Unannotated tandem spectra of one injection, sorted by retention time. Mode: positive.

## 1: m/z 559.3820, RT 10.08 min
(93.0689 36) | (119.0484 49) | (121.0642 703) | (131.0694 34) | (133.0853 714) | (135.0798 42) | (147.0799 346) | (149.0955 123) | (159.1157 34) | (163.1102 45) | (165.0904 352) | (177.1115 78) | (177.1267 74) | (191.1057 34) | (195.0957 32) | (209.1164 51) | (227.1993 58) | (233.1467 37) | (233.1890 1000) | (277.2150 621)

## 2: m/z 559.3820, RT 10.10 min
(133.0360 130) | (164.9787 54) | (175.1990 60) | (177.2028 129) | (191.0835 41) | (221.0683 82) | (235.1783 101) | (255.1239 90) | (265.1008 83) | (277.2072 566) | (303.2810 48) | (309.1935 64) | (321.1968 264) | (323.1397 83) | (359.2033 79) | (365.1953 90) | (403.2145 72) | (447.2320 1000) | (453.3261 43) | (471.3355 269) | (501.3217 64) | (514.3018 133) | (515.4060 184) | (516.4482 130) | (541.2913 149) | (542.3263 96) | (547.9513 177) | (550.5344 73)

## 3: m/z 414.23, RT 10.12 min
(149.1332 66) | (233.2650 64) | (256.2336 51) | (281.2669 55) | (283.1021 67) | (285.2436 51) | (297.2638 54) | (309.3501 130) | (313.2623 140) | (314.2766 164) | (323.3989 55) | (330.1409 73) | (333.3450 66) | (339.2307 66) | (340.3059 57) | (350.8034 72) | (354.4047 148) | (356.3261 152) | (357.2972 93) | (358.2108 126) | (368.3947 74) | (369.2630 527) | (378.3632 126) | (379.3902 256) | (382.1920 82) | (396.3618 816) | (397.2584 1000) | (405.8213 121)

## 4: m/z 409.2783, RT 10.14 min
(123.1526 30) | (185.2210 40) | (249.1981 33) | (287.2059 37) | (297.1436 31) | (307.2466 31) | (309.3133 33) | (321.1524 34) | (325.1674 33) | (335.3726 68) | (349.3059 68) | (351.3486 72) | (362.3730 31) | (363.2976 101) | (364.2766 40) | (372.7036 31) | (373.3546 123) | (391.3311 951) | (392.3108 1000)

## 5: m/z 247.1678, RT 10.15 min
(107.0487 10) | (107.0850 10) | (125.0956 30) | (133.0642 16) | (135.0798 47) | (147.0798 41) | (149.0591 53) | (149.0956 36) | (159.0796 27) | (161.0956 30) | (163.0746 51) | (163.1111 101) | (173.0954 38) | (173.1316 24) | (175.1110 44) | (177.0903 171) | (187.1112 35) | (189.1268 67) | (191.1059 312) | (191.1425 33) | (200.1189 17) | (201.1265 63) | (203.1424 24) | (205.1214 21) | (219.1371 23) | (219.1734 47) | (229.1577 148) | (247.1681 1000)

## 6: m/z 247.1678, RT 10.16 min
(107.1114 36) | (125.1382 67) | (135.1385 34) | (149.1423 84) | (161.1914 41) | (163.1464 110) | (173.1382 80) | (175.1232 110) | (177.1428 319) | (187.1884 73) | (189.1428 328) | (191.1532 1000) | (201.2380 73) | (203.1615 62) | (219.1925 171) | (229.1754 912)

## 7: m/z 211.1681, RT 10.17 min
(95.0487 27) | (95.0849 230) | (97.1005 87) | (99.0798 22) | (109.0642 88) | (109.1006 345) | (111.1163 30) | (113.0592 36) | (115.0746 12) | (119.0488 14) | (123.0799 189) | (123.1163 165) | (127.0748 221) | (137.0956 76) | (137.1320 21) | (140.0827 12) | (141.0905 127) | (151.1112 44) | (151.1477 18) | (155.1062 49) | (165.1631 242) | (193.1582 53) | (211.1686 1000)

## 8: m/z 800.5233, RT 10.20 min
(91.8954 245) | (102.9483 250) | (130.8552 228) | (218.7663 232) | (227.1989 1000) | (255.2313 894)

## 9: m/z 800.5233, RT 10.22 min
(227.2106 64) | (255.2673 100) | (307.2971 66) | (409.3956 57) | (570.3596 44) | (603.3913 43) | (615.6805 177) | (635.4517 42) | (686.0135 49) | (703.5478 45) | (715.5944 59) | (716.6456 50) | (739.4509 53) | (740.5566 46) | (742.7944 47) | (747.5975 90) | (748.3450 43) | (761.1858 41) | (764.8339 43) | (765.6294 333) | (769.8885 152) | (771.1032 71) | (782.4508 230) | (783.4379 1000) | (784.4228 75) | (785.3302 41) | (791.7375 863) | (792.6993 80)

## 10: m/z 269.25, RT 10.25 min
(95.0950 57) | (99.1136 59) | (109.1081 323) | (111.1119 36) | (123.0662 302) | (127.0822 369) | (137.1195 200) | (149.1058 80) | (151.1413 67) | (163.1273 106) | (165.1675 50) | (167.1992 34) | (177.1687 106) | (191.1868 136) | (193.2361 53) | (195.2003 59) | (205.2046 36) | (207.2261 75) | (209.1227 47) | (211.1432 51) | (213.0925 75) | (223.1751 119) | (225.2325 87) | (227.1946 34) | (233.2203 1000) | (237.1466 35) | (241.2405 34) | (251.2008 856)

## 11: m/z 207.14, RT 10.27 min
(56.9927 1000) | (123.0575 290) | (124.1552 263) | (135.1348 49) | (137.1288 216) | (149.1773 76) | (151.1390 293) | (165.1279 78) | (179.2215 95) | (189.1452 396)

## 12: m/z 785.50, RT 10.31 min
(227.1819 240) | (374.2680 34) | (375.2697 66) | (376.2522 47) | (392.2335 244) | (393.2389 371) | (394.3267 243) | (655.3290 31) | (680.1507 31) | (725.4500 365) | (727.4764 41) | (733.2037 50) | (749.6533 38) | (755.3782 472) | (756.0690 49) | (767.4962 86) | (768.6677 1000) | (769.6917 47) | (777.1258 857)

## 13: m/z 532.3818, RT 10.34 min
(121.0643 336) | (131.0699 32) | (133.0854 1000) | (147.0800 133) | (149.0957 32) | (165.0905 502) | (167.1061 34) | (177.1115 290) | (191.1062 52) | (209.1165 246) | (221.1375 44) | (233.1891 477) | (259.2049 55) | (277.2153 882) | (315.1792 69) | (321.2413 120) | (359.2054 77) | (403.2312 354) | (515.3562 119)

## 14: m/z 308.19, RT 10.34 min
(102.0908 61) | (207.1121 1000) | (224.1387 626) | (225.1227 39) | (290.1855 69) | (291.1697 49)

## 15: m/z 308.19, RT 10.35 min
(207.0945 1000) | (224.1424 456) | (225.1147 97) | (290.1760 120) | (291.1420 176)

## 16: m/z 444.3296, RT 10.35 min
(121.0641 350) | (133.0853 527) | (147.0798 69) | (165.0903 491) | (177.1112 106) | (209.1163 261) | (227.1268 66) | (233.1889 169) | (271.1529 60) | (277.2151 311) | (315.1787 1000) | (427.3033 104)

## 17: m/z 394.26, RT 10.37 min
(208.1150 35) | (281.1939 47) | (308.1952 150) | (309.1989 443) | (310.2011 1000) | (376.2482 589) | (394.2587 352)

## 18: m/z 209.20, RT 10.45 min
(83.0772 43) | (95.1098 38) | (97.0594 56) | (107.0925 32) | (109.1236 41) | (111.1421 53) | (121.0438 195) | (123.1428 87) | (125.1538 154) | (135.1517 89) | (137.1693 36) | (139.1205 141) | (149.0208 276) | (151.1135 97) | (153.1226 230) | (163.1288 83) | (165.1404 72) | (167.0652 222) | (181.1844 58) | (191.1154 1000)

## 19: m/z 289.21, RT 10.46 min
(149.0794 61) | (167.1289 132) | (201.1871 33) | (215.2142 44) | (219.1147 45) | (229.2696 63) | (231.1726 54) | (233.1376 97) | (243.1709 118) | (253.1912 78) | (261.1748 62) | (271.2190 1000)

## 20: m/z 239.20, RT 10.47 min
(95.0848 160) | (97.1007 50) | (107.0848 48) | (109.1005 233) | (113.0591 174) | (121.1005 90) | (123.0799 121) | (123.1163 226) | (127.0750 61) | (137.0955 122) | (137.1319 148) | (141.0902 57) | (149.1321 44) | (151.1110 104) | (151.1474 64) | (155.1059 117) | (163.1475 98) | (165.1265 107) | (169.1218 61) | (179.1425 53) | (181.1579 73) | (183.1373 92) | (193.1944 147) | (203.1789 105) | (211.1101 56) | (221.1524 66) | (221.1892 303) | (239.1992 1000)

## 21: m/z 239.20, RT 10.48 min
(109.1462 54) | (111.1331 49) | (113.1423 37) | (123.0930 94) | (133.0533 46) | (137.1298 95) | (141.1063 53) | (151.1741 54) | (155.1819 70) | (163.1672 58) | (165.1436 135) | (169.1684 53) | (179.1754 61) | (183.0833 102) | (193.2057 297) | (203.1553 170) | (207.1331 34) | (211.1998 42) | (221.1627 1000)

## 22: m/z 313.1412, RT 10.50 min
(91.0844 244) | (127.1512 53) | (135.0959 554) | (149.0293 262) | (151.1481 31) | (155.1524 83) | (169.2104 31) | (181.1905 30) | (184.1194 83) | (191.1483 931) | (201.1403 38) | (205.0560 788) | (213.1672 207) | (215.1278 40) | (225.2502 66) | (239.2238 132) | (253.3129 67) | (257.1303 1000) | (267.3171 68) | (271.3063 48) | (277.2340 122) | (281.3220 59) | (285.2912 74) | (295.2681 677) | (296.3118 42)

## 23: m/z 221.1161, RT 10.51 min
(125.0591 10) | (133.1006 7) | (137.0591 57) | (147.0801 8) | (151.0746 13) | (151.1111 17) | (161.0957 6) | (165.0539 205) | (165.0912 7) | (175.1110 23) | (179.1059 68) | (193.1215 132) | (203.1059 8) | (221.1164 1000)

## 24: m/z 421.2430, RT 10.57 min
(319.2149 1000) | (337.2169 176) | (375.2691 67) | (376.2998 279) | (403.3379 49)

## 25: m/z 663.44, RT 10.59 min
(551.3640 51) | (603.4499 612) | (607.4254 287) | (646.4334 1000)

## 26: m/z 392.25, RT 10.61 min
(307.1836 45) | (308.1955 1000) | (374.2422 495) | (392.2525 494)

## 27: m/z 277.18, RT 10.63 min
(149.0591 38) | (155.1060 53) | (165.0539 78) | (165.0901 29) | (193.1214 24) | (219.1374 19) | (221.1163 627) | (233.1891 33) | (259.1680 47) | (277.1784 1000)

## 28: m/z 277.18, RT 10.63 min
(149.1436 53) | (155.1221 136) | (165.0739 102) | (193.1232 47) | (219.1009 90) | (221.1395 1000) | (231.1975 33) | (233.2490 72) | (249.1729 50) | (259.2007 297)

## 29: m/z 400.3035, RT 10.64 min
(199.0498 47) | (299.1664 173) | (300.1588 310) | (382.3866 54) | (383.2636 1000)

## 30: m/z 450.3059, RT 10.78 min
(143.1210 52) | (157.1196 33) | (191.0870 40) | (239.2470 66) | (271.2864 71) | (320.2128 49) | (348.1929 108) | (362.3543 48) | (366.3383 33) | (376.4249 37) | (377.3670 43) | (387.0052 164) | (390.3678 71) | (391.2021 35) | (392.2606 1000) | (393.2589 40) | (394.1998 80) | (404.2513 96) | (405.3129 189) | (406.3160 33) | (414.1763 65) | (415.2888 117) | (422.3379 42) | (432.2956 667) | (433.3057 399) | (435.3765 43) | (441.2049 70) | (441.9031 54)

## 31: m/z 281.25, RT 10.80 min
(109.1276 54) | (111.1422 33) | (137.1234 44) | (153.1207 37) | (155.1167 33) | (163.1456 32) | (169.1809 35) | (179.2003 42) | (181.2157 31) | (183.1729 33) | (197.2238 57) | (203.2344 38) | (205.1487 80) | (206.1551 58) | (207.1231 172) | (211.1826 44) | (221.1787 65) | (223.2315 121) | (225.1671 88) | (235.2691 78) | (239.2592 34) | (245.2726 333) | (253.2339 36) | (263.2316 1000) | (264.2735 65)

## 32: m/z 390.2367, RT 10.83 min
(223.0811 40) | (306.1893 1000) | (307.1336 167) | (362.1968 48) | (372.2353 38)

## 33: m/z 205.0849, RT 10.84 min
(109.1353 97) | (135.0838 418) | (149.0839 1000) | (161.1791 65) | (163.1528 313)

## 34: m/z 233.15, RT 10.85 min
(107.1207 122) | (109.1365 75) | (113.1096 42) | (119.1390 45) | (121.1478 101) | (123.1477 64) | (135.0489 627) | (137.1201 91) | (149.1599 492) | (151.1778 54) | (163.1363 1000) | (173.2044 56) | (175.1261 143) | (177.1385 865) | (187.1708 111) | (189.1973 98) | (191.0780 358) | (205.1719 385) | (215.1472 777)

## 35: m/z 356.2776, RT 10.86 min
(227.1396 1000) | (233.1796 32) | (234.1701 46) | (320.3577 83) | (339.2597 670)

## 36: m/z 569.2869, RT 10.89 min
(135.0488 276) | (159.1347 33) | (173.0971 51) | (265.1330 184) | (283.1225 77) | (285.1186 555) | (325.2059 557) | (327.2075 266) | (457.2586 56) | (486.4124 34) | (497.1791 111) | (509.3391 40) | (551.4215 86) | (552.3956 88) | (560.3000 1000) | (560.9891 309)

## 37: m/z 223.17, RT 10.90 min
(139.0749 25) | (152.0831 6) | (153.0903 28) | (167.1061 15) | (195.1005 7) | (223.1683 1000)

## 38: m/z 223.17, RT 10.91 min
(95.0674 43) | (109.0881 52) | (121.1640 42) | (127.1200 48) | (135.1341 55) | (139.0820 182) | (147.0928 87) | (149.1031 105) | (151.1493 42) | (153.0986 151) | (163.2119 63) | (165.1935 156) | (166.1024 67) | (167.0919 359) | (179.1838 57) | (181.1225 53) | (187.1549 79) | (195.2357 86) | (205.1880 1000) | (207.0384 100)

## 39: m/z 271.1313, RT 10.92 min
(121.0279 51) | (121.0642 97) | (149.0592 528) | (165.0905 33) | (215.1419 17) | (243.1006 29) | (253.1939 16) | (271.1317 1000)

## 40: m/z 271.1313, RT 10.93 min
(89.0847 301) | (121.0698 96) | (123.1614 47) | (133.0686 366) | (137.1339 39) | (147.1066 115) | (149.1205 149) | (161.1513 52) | (163.2028 48) | (165.1268 1000) | (169.1918 38) | (177.1449 335) | (183.1776 148) | (187.1072 76) | (191.2201 72) | (197.1524 78) | (201.1823 79) | (209.1086 489) | (211.2284 73) | (213.2100 55) | (215.2143 341) | (225.1358 121) | (227.2051 171) | (229.1095 131) | (243.2034 260) | (253.2418 838) | (254.3091 47) | (256.2476 45)

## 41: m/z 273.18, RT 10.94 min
(135.0730 39) | (149.1294 131) | (151.0697 47) | (163.1836 36) | (175.1971 30) | (177.1697 45) | (189.1802 76) | (199.1951 52) | (201.2126 34) | (203.2059 59) | (213.1868 43) | (215.2671 69) | (217.1366 362) | (227.1735 41) | (229.1990 38) | (231.1547 54) | (245.1872 91) | (255.1812 1000) | (256.1765 38)

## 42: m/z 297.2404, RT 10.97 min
(95.0849 302) | (107.0850 131) | (109.1006 604) | (111.1161 141) | (121.1006 296) | (123.1164 377) | (125.0958 104) | (135.0798 153) | (135.1163 248) | (137.0956 420) | (137.1320 183) | (139.1113 177) | (149.1318 371) | (151.1113 119) | (151.1474 246) | (163.1474 159) | (165.1631 169) | (175.0747 102) | (177.1265 138) | (195.1372 101) | (203.1785 122) | (233.2256 202) | (243.2096 113) | (251.2363 389) | (261.2206 230) | (279.1366 121) | (279.2307 1000) | (297.2392 263)

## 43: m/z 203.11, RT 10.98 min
(135.0798 65) | (147.0799 31) | (161.0955 1000) | (175.0752 55) | (175.1111 330)

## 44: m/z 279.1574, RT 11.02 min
(149.0341 220) | (205.0414 1000) | (261.2903 109)

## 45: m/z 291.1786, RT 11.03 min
(149.0852 59) | (151.1909 126) | (169.1474 166) | (173.1259 30) | (179.0361 257) | (193.1610 40) | (217.2564 37) | (221.1971 56) | (235.0846 1000) | (245.2462 53) | (249.2966 31) | (255.1922 51) | (273.2046 634)

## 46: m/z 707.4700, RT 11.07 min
(647.4120 938) | (690.4239 1000) | (691.4686 155) | (698.8505 36)

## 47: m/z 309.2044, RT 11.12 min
(115.0501 69) | (162.2001 33) | (221.1783 258) | (222.1430 648) | (253.1916 318) | (254.1918 1000) | (264.2520 102) | (277.0747 56) | (278.1799 572) | (282.3022 39) | (292.2082 234) | (293.2334 43)

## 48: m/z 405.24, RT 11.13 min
(169.1330 73) | (170.1409 306) | (291.1931 107) | (303.1803 1000) | (321.1909 83) | (375.2501 580)

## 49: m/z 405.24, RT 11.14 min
(169.1371 30) | (170.1319 114) | (303.1870 1000) | (375.2822 841) | (387.3087 49)

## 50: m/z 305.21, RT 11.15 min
(95.0850 45) | (99.0434 78) | (107.0848 46) | (109.1006 80) | (111.1161 43) | (113.0591 70) | (121.1006 125) | (123.0798 87) | (123.1162 746) | (127.0747 161) | (135.0799 62) | (137.1319 154) | (147.1159 66) | (149.0590 282) | (149.0952 57) | (155.1423 124) | (165.0900 81) | (165.1268 207) | (177.0903 91) | (183.1371 379) | (191.1062 56) | (249.0688 218) | (259.1683 54) | (269.1886 41) | (287.1627 59) | (287.1993 225) | (287.2357 49) | (305.2092 1000)

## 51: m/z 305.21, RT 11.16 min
(121.0715 70) | (123.0964 451) | (127.1438 97) | (149.0867 126) | (151.1074 68) | (155.1252 45) | (163.1741 39) | (165.1250 269) | (177.1609 50) | (183.1342 845) | (191.2145 35) | (193.1496 35) | (203.2187 47) | (219.2417 43) | (221.1393 79) | (231.2358 51) | (233.2224 36) | (235.1194 40) | (245.1777 89) | (247.2793 75) | (249.1041 289) | (259.1550 118) | (263.1487 47) | (269.2122 86) | (273.1601 38) | (277.2539 52) | (287.2022 1000) | (288.2740 37)

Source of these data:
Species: Homo sapiens
Instrument: LTQ Orbitrap Velos
Sample: time: 0 h; treatment: mock infection; extract: MPLEx chloroform phase (lipids); material: primary human microvascular endothelial cells; method: lipidomics, positive mode, HSS T3 column, LTQ Orbitrap Velos
Study: Primary human microvascular endothelial cells lipidome response to an icMERS (GNPS)
Repository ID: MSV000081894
